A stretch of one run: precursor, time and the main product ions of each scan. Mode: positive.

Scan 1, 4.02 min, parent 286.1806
145.0479, 137; 158.0585, 164; 159.0668, 608; 162.0572, 170; 172.0730, 279; 175.0623, 206; 183.0669, 319; 184.0741, 410; 185.0796, 168; 186.0842, 262; 198.0910, 369; 199.0947, 124; 240.1370, 191; 286.1804, 999

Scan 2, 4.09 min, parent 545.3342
109.1048, 53; 186.0573, 55; 198.0874, 55; 217.0552, 72; 259.0508, 55; 260.1623, 999; 261.1652, 254; 272.1632, 57; 286.1781, 633; 287.1858, 158; 288.1921, 469; 316.1937, 47; 317.9074, 64; 370.9716, 62

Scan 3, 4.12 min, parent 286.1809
158.0609, 189; 159.0683, 813; 160.0732, 117; 162.0545, 291; 172.0753, 256; 175.0612, 180; 183.0681, 218; 184.0757, 487; 185.0843, 220; 186.0855, 227; 198.0906, 712; 199.0970, 97; 240.1380, 104; 286.1802, 999

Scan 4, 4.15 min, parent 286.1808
158.0598, 130; 159.0683, 435; 160.0697, 88; 162.0549, 214; 172.0745, 142; 175.0598, 152; 183.0647, 110; 184.0759, 390; 185.0837, 120; 186.0860, 135; 198.0908, 339; 199.0956, 107; 240.1393, 105; 286.1800, 999

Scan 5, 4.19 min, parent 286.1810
158.0592, 127; 159.0673, 561; 160.0719, 99; 162.0549, 173; 172.0734, 225; 174.0540, 87; 175.0601, 145; 183.0664, 114; 184.0757, 348; 185.0816, 105; 198.0913, 482; 199.0934, 111; 212.1057, 84; 286.1802, 999

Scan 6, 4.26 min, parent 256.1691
146.0556, 162; 159.0665, 618; 160.0742, 184; 168.0788, 184; 172.0793, 134; 174.0779, 148; 175.0629, 533; 184.0751, 999; 185.0806, 522; 186.0562, 928; 198.9139, 131; 200.0662, 212; 228.1240, 138; 256.1666, 801

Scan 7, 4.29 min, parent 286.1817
158.0593, 155; 159.0675, 487; 162.0543, 156; 172.0744, 200; 175.0605, 105; 183.0678, 196; 184.0745, 366; 185.0816, 110; 188.0692, 76; 198.0905, 547; 199.0933, 117; 212.1055, 112; 240.1373, 76; 286.1808, 999

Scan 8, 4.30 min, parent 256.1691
147.0663, 164; 156.0819, 111; 158.0630, 94; 159.0655, 999; 162.0574, 122; 172.0734, 289; 173.0792, 132; 174.0590, 104; 175.0625, 794; 184.0694, 331; 185.0847, 94; 186.0563, 762; 188.0682, 150; 233.1086, 115

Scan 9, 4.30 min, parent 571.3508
112.0943, 39; 158.0630, 32; 160.0686, 49; 182.8801, 35; 268.1638, 39; 272.0293, 44; 284.1546, 36; 286.1783, 999; 287.1799, 210; 288.1936, 142; 290.0755, 50; 301.1327, 40; 339.2332, 36; 515.2792, 32

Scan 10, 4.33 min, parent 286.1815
158.0588, 141; 159.0670, 487; 162.0545, 158; 172.0735, 168; 175.0616, 120; 183.0673, 170; 184.0749, 398; 185.0808, 126; 188.0705, 68; 198.0902, 516; 199.0964, 84; 212.1066, 90; 240.1390, 70; 286.1795, 999

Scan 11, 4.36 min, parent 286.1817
158.0603, 152; 159.0674, 558; 160.0727, 84; 162.0540, 206; 172.0742, 220; 175.0625, 112; 183.0665, 150; 184.0755, 367; 185.0816, 136; 186.0836, 147; 188.0699, 93; 198.0906, 468; 199.0943, 118; 286.1800, 999

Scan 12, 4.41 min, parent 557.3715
162.0549, 52; 198.0877, 50; 222.9358, 36; 230.1598, 37; 268.1712, 40; 270.1851, 999; 271.1873, 297; 272.2010, 368; 273.1996, 32; 274.1837, 66; 286.1815, 496; 287.1837, 87; 288.1979, 413; 289.1973, 52

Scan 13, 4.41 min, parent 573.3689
159.0685, 60; 160.0811, 40; 162.0601, 48; 184.0789, 38; 186.0794, 54; 202.8890, 40; 225.9726, 43; 266.2471, 41; 270.1930, 48; 286.1783, 999; 287.1873, 176; 288.1959, 828; 289.1996, 160; 291.2386, 41

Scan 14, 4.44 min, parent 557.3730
146.0555, 37; 186.0573, 32; 244.0362, 33; 270.1841, 999; 271.1859, 117; 272.2010, 389; 273.2124, 33; 286.1793, 604; 287.1862, 149; 288.1938, 449; 289.1928, 154; 300.1994, 31; 347.2517, 38; 436.0128, 33

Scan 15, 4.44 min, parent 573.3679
185.0935, 26; 198.0875, 37; 270.1872, 49; 271.1785, 32; 273.2082, 28; 286.1812, 760; 287.1822, 158; 288.1954, 999; 289.2012, 173; 337.1820, 28; 370.4563, 28; 371.1682, 38; 394.6518, 24; 395.3993, 26

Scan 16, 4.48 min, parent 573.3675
144.0441, 15; 160.0728, 17; 162.0547, 21; 244.1855, 15; 270.1809, 14; 278.3205, 18; 284.1548, 18; 286.1794, 999; 287.1851, 146; 288.1939, 519; 289.1973, 63; 290.2017, 21; 312.1940, 14; 349.0951, 24

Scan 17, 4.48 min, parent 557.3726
159.0694, 57; 162.0547, 46; 210.0877, 28; 244.1357, 30; 270.1831, 999; 271.1899, 183; 272.1997, 531; 273.2033, 83; 274.1963, 36; 286.1779, 752; 287.1856, 77; 288.1947, 505; 289.2011, 45; 545.9929, 40

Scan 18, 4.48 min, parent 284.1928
158.0592, 235; 159.0674, 583; 160.0740, 149; 162.0547, 280; 172.0750, 235; 175.0581, 104; 183.0672, 273; 184.0755, 708; 185.0838, 160; 186.0565, 158; 198.0905, 999; 212.1051, 253; 226.1216, 159; 240.1384, 168

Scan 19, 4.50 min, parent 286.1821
158.0610, 128; 159.0683, 487; 160.0717, 80; 162.0551, 164; 172.0757, 156; 175.0618, 106; 183.0671, 137; 184.0760, 329; 185.0821, 108; 186.0837, 126; 198.0911, 420; 199.0947, 103; 212.1067, 84; 286.1818, 999

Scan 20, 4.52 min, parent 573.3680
160.0729, 12; 162.0589, 10; 184.0717, 10; 198.0874, 37; 286.1806, 999; 287.1830, 155; 288.1953, 263; 289.1969, 76; 300.1906, 19

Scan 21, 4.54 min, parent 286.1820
158.0591, 140; 159.0679, 506; 162.0535, 153; 172.0750, 169; 175.0624, 127; 183.0681, 148; 184.0757, 336; 185.0824, 133; 186.0834, 79; 198.0910, 439; 199.0956, 103; 212.1067, 87; 240.1378, 77; 286.1814, 999

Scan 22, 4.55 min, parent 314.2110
146.0578, 160; 159.0665, 999; 162.0567, 180; 172.0753, 441; 175.0621, 295; 183.0678, 273; 184.0755, 876; 185.0809, 318; 188.0701, 300; 198.0909, 285; 199.1026, 220; 296.2020, 168; 312.1966, 290; 314.2126, 974

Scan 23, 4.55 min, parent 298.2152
158.0589, 58; 159.0683, 436; 160.0724, 57; 161.0664, 48; 162.0536, 50; 172.0752, 394; 173.0797, 175; 176.0695, 59; 183.0754, 59; 184.0710, 132; 198.0871, 222; 210.0956, 133; 296.1959, 214; 298.2158, 999

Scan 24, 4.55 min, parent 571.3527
159.0745, 32; 198.0902, 32; 212.1068, 19; 228.1239, 18; 270.1839, 35; 272.2152, 22; 284.2041, 20; 286.1806, 999; 287.1853, 128; 288.1936, 168; 289.2116, 27; 298.2182, 31; 299.2115, 22; 543.2118, 20

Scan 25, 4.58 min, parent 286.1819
158.0587, 128; 159.0686, 509; 162.0534, 180; 172.0757, 177; 175.0619, 147; 183.0673, 156; 184.0754, 421; 185.0823, 182; 188.0716, 84; 198.0915, 403; 199.0961, 109; 212.1076, 98; 240.1394, 87; 286.1812, 999

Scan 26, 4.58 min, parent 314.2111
158.0599, 136; 159.0666, 444; 160.0753, 171; 162.0504, 82; 163.0543, 74; 172.0757, 322; 173.0808, 79; 175.0596, 154; 184.0756, 451; 185.0840, 137; 196.0740, 148; 199.0935, 88; 212.1022, 92; 314.2096, 999

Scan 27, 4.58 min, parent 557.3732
184.0776, 19; 185.0766, 25; 186.0890, 22; 270.1845, 999; 271.1867, 205; 272.2000, 579; 273.2014, 62; 286.1797, 706; 287.1838, 56; 288.1953, 246; 289.2056, 41; 290.2059, 35; 440.7908, 17; 554.3356, 23

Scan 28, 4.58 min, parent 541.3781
159.0693, 14; 172.0769, 10; 185.0810, 32; 270.1844, 999; 271.1887, 218; 271.9180, 13; 272.2007, 671; 273.2079, 85; 275.9035, 13; 286.1806, 18; 428.2351, 11; 439.3867, 13; 514.9756, 12

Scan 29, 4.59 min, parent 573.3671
184.0717, 26; 198.0875, 31; 200.1021, 26; 270.1928, 42; 272.2010, 52; 273.1981, 41; 286.1794, 999; 287.1803, 188; 288.1951, 497; 289.1980, 38; 296.2089, 32; 300.1915, 32; 331.0652, 40; 506.3477, 30

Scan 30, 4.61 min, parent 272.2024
130.0671, 8; 146.0546, 7; 158.0581, 15; 159.0678, 339; 160.0703, 38; 168.0799, 22; 172.0757, 137; 173.0794, 38; 175.0601, 22; 184.0746, 164; 185.0810, 87; 186.0883, 39; 270.1856, 228; 272.2015, 999

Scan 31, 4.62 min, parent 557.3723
185.0762, 43; 270.1818, 501; 271.2015, 101; 272.1996, 999; 273.2083, 61; 284.2000, 32; 286.1818, 97; 287.1804, 63; 288.1940, 823; 289.1974, 53; 298.2089, 40; 300.1935, 72; 407.2104, 45; 486.3822, 50

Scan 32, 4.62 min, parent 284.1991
158.0611, 247; 159.0685, 999; 162.0544, 490; 172.0762, 240; 174.0525, 256; 175.0595, 392; 183.0684, 273; 184.0738, 957; 185.0850, 363; 186.0572, 876; 188.0696, 174; 198.0914, 790; 201.0770, 212; 284.1994, 268

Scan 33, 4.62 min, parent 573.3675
159.0664, 31; 174.0591, 13; 286.1827, 109; 287.1792, 13; 288.1952, 999; 289.1982, 141; 298.2268, 13; 300.1862, 13; 332.2377, 14; 414.8736, 11

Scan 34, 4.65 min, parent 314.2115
158.0604, 114; 159.0665, 503; 160.0741, 161; 162.0537, 150; 172.0748, 363; 173.0797, 126; 174.0520, 88; 175.0623, 174; 176.0706, 74; 184.0747, 321; 186.0881, 73; 188.0728, 66; 296.2000, 67; 314.2096, 999

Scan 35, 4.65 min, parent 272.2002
130.0650, 29; 158.0632, 49; 159.0664, 309; 160.0726, 44; 170.0609, 32; 172.0740, 217; 173.0823, 32; 175.0596, 105; 176.0638, 25; 184.0747, 347; 185.0813, 121; 186.0687, 27; 270.1864, 302; 272.1999, 999

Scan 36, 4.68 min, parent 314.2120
158.0593, 128; 159.0684, 551; 160.0735, 116; 162.0544, 156; 172.0747, 368; 175.0620, 222; 176.0712, 98; 184.0760, 244; 186.0883, 100; 188.0732, 134; 196.0714, 93; 198.0920, 102; 296.2008, 142; 314.2112, 999

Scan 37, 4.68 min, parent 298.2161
158.0586, 43; 159.0670, 404; 160.0721, 63; 162.0488, 38; 172.0764, 300; 173.0805, 109; 183.0660, 38; 184.0733, 128; 185.0808, 42; 186.0902, 75; 198.0897, 107; 213.1105, 39; 296.2014, 140; 298.2162, 999

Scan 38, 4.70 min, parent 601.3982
172.0718, 57; 185.0826, 53; 198.0786, 36; 216.1079, 33; 230.1307, 31; 278.2357, 30; 288.1974, 669; 289.2009, 239; 298.2116, 60; 312.1906, 98; 313.2086, 39; 314.2116, 999; 315.2162, 226; 316.2278, 31

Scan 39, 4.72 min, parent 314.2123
158.0589, 144; 159.0674, 471; 160.0706, 147; 162.0549, 107; 172.0753, 299; 173.0788, 119; 175.0623, 151; 176.0701, 81; 184.0766, 145; 185.0808, 68; 188.0679, 72; 198.0898, 114; 216.1042, 82; 314.2109, 999

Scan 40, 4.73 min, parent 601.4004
162.0549, 66; 184.0761, 32; 186.0923, 32; 274.1469, 50; 288.1945, 374; 289.2008, 55; 311.2319, 30; 312.1984, 126; 314.2137, 999; 315.0729, 32; 315.2132, 235; 316.2192, 96; 318.1807, 36; 389.2009, 29

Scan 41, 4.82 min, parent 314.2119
158.0580, 107; 159.0685, 544; 162.0540, 112; 172.0749, 262; 175.0619, 229; 176.0685, 150; 184.0743, 339; 185.0815, 104; 188.0694, 92; 198.0895, 177; 212.1060, 99; 216.0997, 153; 296.2014, 90; 314.2099, 999

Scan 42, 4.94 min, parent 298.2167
120.0380, 27; 130.0575, 38; 158.0629, 32; 159.0668, 385; 172.0741, 292; 173.0849, 41; 184.0736, 279; 185.0813, 182; 186.0899, 146; 198.0937, 32; 200.1026, 38; 210.0899, 27; 296.2031, 32; 298.2156, 999

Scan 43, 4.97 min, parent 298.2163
143.0819, 20; 159.0663, 243; 168.0803, 56; 172.0771, 154; 173.0821, 49; 184.0748, 328; 185.0810, 168; 186.0902, 72; 187.0894, 23; 198.0926, 55; 199.1024, 29; 211.0989, 28; 212.1130, 21; 298.2152, 999

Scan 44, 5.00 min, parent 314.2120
158.0622, 77; 159.0676, 320; 162.0561, 83; 172.0738, 152; 174.0538, 76; 175.0613, 188; 183.0668, 68; 184.0750, 119; 185.0803, 70; 188.0683, 161; 198.0924, 143; 212.1062, 79; 312.2262, 80; 314.2112, 999

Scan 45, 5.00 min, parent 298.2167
159.0679, 321; 168.0799, 38; 172.0754, 157; 173.0785, 20; 183.0695, 21; 184.0757, 246; 185.0826, 210; 186.0877, 55; 198.0873, 62; 199.1031, 16; 210.0960, 24; 212.1069, 15; 296.2013, 55; 298.2167, 999

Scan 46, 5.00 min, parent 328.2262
132.0351, 110; 158.0608, 155; 159.0656, 484; 160.0730, 97; 171.0700, 131; 172.0771, 155; 175.0608, 315; 184.0749, 152; 186.0836, 134; 188.0738, 168; 202.0792, 213; 216.1051, 142; 310.2218, 100; 328.2307, 999

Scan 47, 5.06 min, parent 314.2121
146.0607, 70; 158.0589, 59; 159.0671, 290; 162.0536, 127; 172.0755, 122; 174.0552, 76; 175.0622, 229; 176.0651, 68; 184.0737, 121; 186.0849, 94; 188.0681, 122; 198.0929, 92; 312.2295, 111; 314.2107, 999

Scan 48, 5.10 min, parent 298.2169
130.0652, 35; 146.0575, 27; 158.0666, 23; 159.0690, 239; 168.0766, 71; 172.0746, 250; 173.0826, 72; 184.0751, 308; 185.0814, 177; 186.0858, 92; 187.0874, 26; 188.0715, 19; 198.0905, 65; 298.2166, 999

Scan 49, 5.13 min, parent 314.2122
146.0605, 64; 158.0577, 69; 159.0681, 420; 162.0562, 98; 172.0753, 154; 174.0553, 71; 175.0620, 214; 184.0756, 153; 185.0824, 62; 186.0852, 92; 188.0710, 140; 189.0787, 61; 198.0914, 153; 314.2127, 999

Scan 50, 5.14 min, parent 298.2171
130.0706, 14; 159.0686, 178; 160.0743, 20; 168.0805, 78; 172.0755, 139; 173.0816, 19; 184.0748, 364; 185.0811, 185; 186.0887, 50; 198.0949, 35; 199.0968, 22; 214.1195, 12; 226.1261, 17; 298.2169, 999

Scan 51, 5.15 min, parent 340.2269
91.0527, 327; 158.0611, 379; 159.0704, 895; 184.0752, 999; 185.0856, 422; 186.0550, 543; 196.0714, 387; 198.0883, 724; 209.0732, 353; 214.0890, 370; 224.1067, 370; 238.1168, 353; 252.1385, 362; 312.2222, 474

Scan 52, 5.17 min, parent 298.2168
145.0560, 12; 158.0573, 19; 159.0667, 316; 160.0755, 28; 168.0780, 37; 172.0758, 191; 173.0787, 52; 184.0761, 395; 185.0823, 275; 186.0877, 113; 198.0887, 27; 199.0955, 28; 214.1170, 13; 298.2164, 999

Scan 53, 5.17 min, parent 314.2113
146.0587, 59; 158.0606, 89; 159.0690, 418; 162.0549, 116; 172.0787, 149; 175.0610, 333; 184.0748, 166; 185.0836, 58; 186.0852, 95; 188.0685, 82; 198.0928, 192; 199.0958, 59; 298.2211, 85; 314.2120, 999

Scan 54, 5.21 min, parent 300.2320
145.0559, 13; 159.0681, 252; 160.0634, 17; 172.0757, 97; 173.0821, 15; 184.0737, 120; 185.0811, 39; 186.0886, 43; 198.0862, 21; 200.0777, 15; 202.0778, 11; 298.2144, 288; 298.3434, 14; 300.2323, 999

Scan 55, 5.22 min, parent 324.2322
159.0652, 337; 160.0800, 144; 172.0764, 883; 173.0815, 160; 183.0700, 158; 184.0762, 379; 185.0828, 88; 186.0889, 153; 198.0916, 774; 199.0970, 79; 200.1047, 214; 220.2695, 84; 254.1462, 158; 324.2303, 999

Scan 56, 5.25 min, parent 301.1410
130.0578, 189; 146.0577, 457; 159.0661, 999; 160.0683, 248; 162.0630, 255; 172.0739, 542; 176.0664, 189; 184.0718, 372; 185.0830, 411; 189.0779, 392; 204.0620, 229; 212.2492, 183; 298.2150, 307; 299.2130, 477

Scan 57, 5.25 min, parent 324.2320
146.0230, 237; 159.0721, 217; 160.0763, 127; 172.0759, 579; 173.0851, 220; 184.0763, 209; 185.0858, 288; 186.0815, 104; 190.0368, 116; 198.0889, 612; 199.0963, 370; 210.1435, 124; 225.1085, 209; 324.2330, 999

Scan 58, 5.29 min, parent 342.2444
153.1261, 69; 158.0605, 116; 159.0693, 106; 162.0513, 63; 172.0737, 289; 175.0613, 181; 184.0750, 111; 186.0933, 63; 188.0704, 98; 198.0889, 122; 224.1065, 73; 324.2384, 99; 340.2256, 343; 342.2432, 999

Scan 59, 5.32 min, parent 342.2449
158.0560, 134; 159.0677, 206; 162.0563, 82; 172.0743, 190; 173.0850, 84; 175.0629, 134; 184.0744, 174; 186.0878, 125; 198.0902, 161; 210.0878, 71; 252.1404, 105; 324.2338, 84; 340.2238, 445; 342.2423, 999

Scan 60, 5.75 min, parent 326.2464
172.0690, 229; 173.0764, 121; 184.0744, 320; 185.0890, 104; 186.2224, 85; 190.0605, 104; 212.1158, 95; 216.0702, 95; 237.1157, 147; 245.1026, 147; 273.1386, 124; 279.0759, 95; 279.1930, 98; 326.2458, 999

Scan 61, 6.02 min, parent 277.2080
132.0423, 91; 135.0402, 163; 155.0564, 117; 172.0634, 151; 174.0591, 106; 175.0637, 999; 176.0645, 117; 188.0701, 174; 193.0601, 102; 202.0816, 254; 211.0868, 98; 229.1334, 189; 230.1210, 98; 259.1803, 132

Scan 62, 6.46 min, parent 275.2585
146.0611, 201; 147.0626, 75; 160.0566, 86; 172.0716, 97; 174.0589, 91; 175.0610, 999; 176.0595, 177; 189.0733, 99; 191.0812, 97; 202.0814, 105; 203.0941, 135; 214.0884, 80; 272.2061, 91; 273.1974, 174

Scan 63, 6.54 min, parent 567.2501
135.1139, 114; 149.1292, 91; 191.1890, 114; 209.1878, 116; 247.2445, 119; 265.2525, 108; 284.2852, 91; 294.0591, 999; 295.0608, 420; 311.2875, 105; 368.3515, 366; 369.3592, 105; 446.2261, 99; 567.2417, 309

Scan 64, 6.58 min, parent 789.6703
258.1442, 26; 289.2395, 25; 290.1942, 26; 296.3287, 31; 318.2022, 28; 360.3193, 205; 361.3172, 55; 380.1982, 26; 406.3275, 999; 407.3328, 238; 408.3304, 30; 452.9702, 25; 514.3090, 22; 583.3993, 26

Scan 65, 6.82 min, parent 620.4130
90.9734, 81; 258.1447, 54; 261.1231, 72; 298.8693, 70; 361.2876, 70; 369.3403, 94; 378.1261, 64; 617.4716, 81; 618.4536, 46; 620.4131, 999

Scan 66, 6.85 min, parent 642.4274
144.0729, 87; 183.1133, 60; 186.0664, 65; 232.0107, 72; 276.1560, 57; 288.1947, 102; 380.1751, 60; 384.2125, 55; 419.2089, 67; 470.3927, 67; 549.2010, 60; 634.2703, 62; 640.5625, 87; 642.4272, 999

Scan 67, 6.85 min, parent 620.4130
175.0615, 76; 189.1131, 61; 216.9242, 68; 221.1314, 56; 260.1566, 81; 283.2020, 63; 328.2304, 63; 351.2667, 53; 451.2375, 58; 567.3788, 56; 617.4633, 86; 618.4615, 56; 618.8421, 53; 620.4186, 999

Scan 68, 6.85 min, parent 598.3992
89.0627, 88; 213.1294, 72; 233.1481, 90; 270.1862, 142; 275.1295, 77; 288.1902, 70; 303.1277, 80; 310.2044, 70; 312.1947, 75; 338.2603, 85; 423.2119, 82; 478.4729, 70; 596.2873, 103; 598.3960, 999

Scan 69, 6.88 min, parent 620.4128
107.0706, 55; 120.0454, 55; 177.1169, 37; 259.1603, 51; 268.1018, 53; 377.2229, 47; 379.2311, 37; 413.3437, 35; 435.3883, 38; 445.2726, 58; 476.2308, 57; 503.2695, 49; 584.4031, 42; 620.4146, 999

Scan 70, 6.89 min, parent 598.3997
185.0938, 61; 214.0797, 52; 271.2000, 59; 286.1919, 103; 296.1934, 63; 314.2026, 69; 315.1071, 52; 336.1768, 63; 395.2733, 52; 497.2959, 69; 561.7448, 55; 581.3676, 109; 596.2967, 84; 598.4025, 999

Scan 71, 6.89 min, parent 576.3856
147.1130, 52; 216.9242, 50; 221.1314, 44; 273.1981, 54; 286.1811, 103; 288.2011, 59; 304.1940, 55; 326.9153, 55; 348.1675, 46; 380.3242, 57; 425.3783, 54; 455.2542, 50; 535.3968, 87; 576.3854, 999

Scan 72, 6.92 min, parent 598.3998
89.0564, 72; 224.1075, 48; 259.1082, 40; 270.1924, 35; 283.2548, 39; 284.1674, 63; 313.0841, 36; 327.1102, 35; 411.2003, 48; 481.2748, 39; 531.3322, 35; 581.3776, 36; 596.2959, 205; 598.4014, 999

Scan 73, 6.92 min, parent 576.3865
89.0564, 32; 102.0649, 33; 162.0464, 34; 261.1952, 24; 286.1951, 41; 329.0845, 37; 407.2097, 38; 416.2763, 26; 431.2340, 42; 495.3631, 37; 507.2563, 39; 557.3555, 30; 574.4045, 30; 576.3829, 999

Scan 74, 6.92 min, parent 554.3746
102.0907, 60; 148.1115, 66; 158.0629, 71; 171.0613, 75; 270.1842, 101; 276.1552, 73; 277.1942, 62; 286.1910, 60; 297.2076, 86; 323.1450, 71; 537.3438, 97; 551.3824, 62; 551.6262, 77; 554.3718, 999

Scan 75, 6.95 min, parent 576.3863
121.1016, 36; 147.1200, 27; 162.1111, 27; 242.9912, 41; 286.1761, 72; 295.1886, 31; 356.2042, 34; 375.0825, 35; 377.2088, 29; 486.4229, 29; 539.3542, 31; 573.3823, 39; 574.5040, 34; 576.3802, 999

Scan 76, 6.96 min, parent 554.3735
144.0744, 107; 269.1662, 37; 271.1883, 32; 272.1969, 37; 283.2651, 32; 290.1705, 43; 298.3510, 42; 309.2383, 32; 453.2415, 48; 528.2651, 45; 546.7812, 51; 551.3670, 37; 551.6318, 78; 554.3718, 999

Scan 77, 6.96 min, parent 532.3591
111.0437, 92; 124.0940, 95; 201.0675, 50; 291.0744, 75; 300.7118, 82; 301.1430, 82; 329.2343, 52; 377.2088, 52; 406.2321, 60; 459.2730, 55; 519.3227, 67; 530.4601, 100; 532.3615, 999

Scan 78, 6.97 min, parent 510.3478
176.9295, 68; 208.2159, 65; 258.1544, 53; 302.1726, 98; 342.3271, 76; 359.2785, 96; 369.3274, 68; 371.0812, 73; 375.1812, 84; 395.2461, 90; 405.2435, 84; 478.2058, 73; 507.4656, 68; 510.3430, 999

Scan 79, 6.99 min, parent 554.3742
89.0563, 53; 161.0901, 56; 198.1407, 51; 200.0835, 75; 212.1139, 60; 271.1988, 66; 281.1663, 79; 298.3353, 53; 298.9238, 53; 481.3332, 54; 484.4567, 56; 551.3753, 56; 551.6385, 195; 554.3675, 999

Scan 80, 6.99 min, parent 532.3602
86.1038, 41; 151.0972, 61; 176.0573, 48; 177.1076, 54; 225.1580, 54; 252.8057, 42; 257.1722, 46; 261.1741, 63; 276.1547, 63; 287.1942, 41; 361.2263, 54; 490.4094, 44; 529.4772, 56; 532.3554, 999

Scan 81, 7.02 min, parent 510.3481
174.0501, 118; 234.1017, 72; 266.1524, 99; 286.1797, 112; 287.1741, 72; 293.1224, 72; 328.1942, 79; 342.1855, 79; 356.2523, 125; 430.2939, 76; 433.4333, 69; 493.2224, 141; 507.3646, 200; 510.3409, 999

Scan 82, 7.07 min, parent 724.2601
333.0307, 48; 359.0414, 35; 399.0876, 49; 415.1087, 57; 433.1164, 39; 627.1660, 46; 667.2026, 210; 668.2058, 31; 669.2023, 75; 683.2332, 999; 684.2361, 346; 685.2343, 466; 686.2314, 75; 687.2134, 34

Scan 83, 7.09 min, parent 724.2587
83.0503, 36; 359.0428, 129; 399.0800, 75; 415.1089, 76; 549.2109, 39; 627.1771, 35; 628.1790, 48; 667.1976, 144; 669.2065, 41; 683.2333, 999; 684.2343, 428; 685.2314, 510; 685.4589, 35; 686.2357, 104

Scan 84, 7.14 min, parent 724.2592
226.9523, 47; 333.0331, 35; 359.0416, 82; 381.0693, 50; 399.0765, 43; 415.1063, 118; 433.1191, 80; 667.1965, 123; 668.1920, 61; 669.1950, 144; 683.2305, 999; 684.2345, 276; 685.2306, 343; 686.2312, 86

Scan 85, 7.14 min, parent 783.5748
158.9537, 46; 265.1867, 44; 281.1774, 43; 286.1694, 52; 297.3065, 46; 348.3330, 49; 389.3258, 77; 390.3326, 49; 393.2960, 999; 394.2924, 230; 413.2658, 369; 414.2665, 185; 415.2710, 66; 627.3684, 44

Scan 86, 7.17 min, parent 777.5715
172.0716, 56; 260.1582, 165; 286.1841, 336; 287.1841, 83; 288.1897, 524; 289.0992, 71; 289.2001, 62; 316.2206, 71; 343.2601, 56; 387.3288, 62; 433.3679, 75; 442.2771, 62; 525.3986, 73; 777.5704, 999

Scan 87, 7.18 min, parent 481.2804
104.9702, 71; 144.0824, 104; 161.0905, 84; 240.1385, 78; 250.1882, 88; 289.1967, 84; 298.1865, 75; 301.1215, 91; 301.2100, 146; 438.2647, 68; 443.2830, 68; 457.3226, 91; 478.4273, 71; 481.2784, 999

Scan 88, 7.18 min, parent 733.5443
90.9734, 77; 130.9823, 73; 201.0860, 60; 242.9221, 60; 272.1748, 71; 276.1578, 287; 288.1940, 68; 305.1834, 64; 316.2502, 62; 350.3474, 60; 393.2961, 62; 729.4487, 90; 730.4476, 75; 733.5423, 999

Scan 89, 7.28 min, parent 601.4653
215.0874, 49; 225.0722, 48; 241.1073, 38; 261.1585, 49; 286.1831, 164; 296.3510, 42; 315.2192, 47; 411.2068, 38; 426.2845, 47; 563.3000, 42; 598.8896, 55; 599.3251, 41; 599.4407, 41; 601.4635, 999

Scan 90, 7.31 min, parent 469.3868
85.1015, 25; 174.0507, 21; 271.9664, 16; 311.2924, 72; 312.2941, 19; 314.2133, 21; 368.3528, 144; 369.3412, 27; 412.2810, 20; 451.4398, 16; 466.3842, 15; 466.9125, 16; 467.3499, 19; 469.3847, 999

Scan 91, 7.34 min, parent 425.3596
366.2350, 71; 408.3035, 71; 423.3207, 477; 425.3582, 999

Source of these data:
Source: Pseudomonas aeruginosa
Acquired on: microTOF LC
Sample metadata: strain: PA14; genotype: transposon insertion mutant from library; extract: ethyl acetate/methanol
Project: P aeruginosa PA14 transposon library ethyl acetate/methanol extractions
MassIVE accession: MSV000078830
